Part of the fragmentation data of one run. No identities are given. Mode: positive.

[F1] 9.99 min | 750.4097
709.3816 (100) 710.3833 (46) 711.3795 (47) 712.3824 (21)

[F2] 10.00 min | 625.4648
477.9887 (6) 540.0055 (13) 558.0160 (5) 622.0287 (100) 623.0311 (23) 625.4657 (68)

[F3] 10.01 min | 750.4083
709.3815 (100) 710.3823 (43) 711.3818 (50) 712.3844 (22) 713.3859 (4)

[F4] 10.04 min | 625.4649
477.9888 (5) 540.0051 (13) 558.0161 (4) 622.0284 (100) 623.0316 (24)

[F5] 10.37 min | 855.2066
140.0633 (5) 190.9029 (6) 198.8603 (7) 223.0662 (6) 281.0509 (7) 282.0503 (5) 284.8136 (5) 285.0101 (9) 299.0622 (8) 300.0591 (5) 341.0216 (7) 342.7738 (5) 343.0101 (5) 355.0678 (22) 356.0713 (24) 357.0646 (20) 358.0674 (5) 371.0988 (11) 372.1011 (4) 373.0953 (8) 400.7303 (5) 429.0834 (6) 855.2117 (100)

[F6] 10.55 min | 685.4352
80.9489 (3) 82.9436 (4) 173.0772 (4) 190.8986 (5) 226.9502 (3) 349.1346 (3) 353.2621 (3) 685.4349 (100)

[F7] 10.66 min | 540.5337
80.9465 (6) 138.8952 (5) 208.8879 (4) 256.2628 (62) 257.2628 (20) 274.2733 (8) 281.2943 (6) 282.2770 (7) 283.2613 (33) 284.2932 (34) 285.2952 (7) 311.2933 (56) 312.2986 (15) 371.1667 (8) 537.2503 (4) 537.3317 (5) 538.2514 (6) 538.3445 (5) 540.5352 (100)

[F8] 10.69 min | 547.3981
90.9734 (4) 158.9633 (5) 193.0118 (48) 194.0164 (3) 216.9279 (5) 305.1386 (100) 306.1412 (17) 323.1482 (8) 324.1522 (3) 544.3853 (4) 545.4026 (7)

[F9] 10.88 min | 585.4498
80.9473 (2) 162.9957 (1) 252.9629 (1) 333.1639 (1) 529.3842 (5) 530.3810 (2) 558.0135 (1) 582.2719 (2) 583.2365 (1) 585.4484 (100)

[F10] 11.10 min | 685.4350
685.4355 (100)

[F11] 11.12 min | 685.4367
685.4359 (100)

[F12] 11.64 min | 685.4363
80.9471 (1) 107.9655 (1) 158.9615 (2) 216.9207 (3) 226.9475 (3) 685.4371 (100)

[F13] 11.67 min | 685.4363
158.9646 (2) 216.9199 (2) 226.9488 (4) 319.0007 (1) 685.4353 (100)

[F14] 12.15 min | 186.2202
74.0963 (14) 126.9649 (7) 130.9500 (5) 145.0749 (6) 186.2206 (100)

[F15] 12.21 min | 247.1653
107.0595 (11) 124.0859 (100) 125.0880 (7) 148.0854 (22) 165.1118 (6)

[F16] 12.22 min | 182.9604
67.9330 (8) 83.9296 (5) 84.9361 (11) 85.9432 (15) 94.9420 (6) 96.9362 (100) 97.9386 (12) 98.9608 (16) 103.9503 (6) 113.9403 (8) 114.9487 (33) 115.9603 (8) 116.9705 (77) 117.9351 (5) 124.9437 (7) 126.9661 (59) 127.9719 (10) 128.9258 (24) 130.9527 (6) 132.9570 (10) 137.9634 (10) 139.9860 (4) 140.9468 (12) 141.9328 (6) 143.9612 (4) 148.9581 (12) 155.9735 (6) 159.9449 (6)

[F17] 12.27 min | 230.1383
107.0593 (30) 118.9630 (6) 124.0853 (60) 128.9597 (8) 140.0568 (5) 148.0855 (56) 149.0820 (42) 189.1118 (15) 230.1386 (100)

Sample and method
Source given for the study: Marine Sediment
Mass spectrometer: impact
Extract: 50% methanol
Method: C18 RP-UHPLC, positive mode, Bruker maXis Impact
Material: marine reef sediment
Study: SEED Sediment Samples Dec 2018
Repository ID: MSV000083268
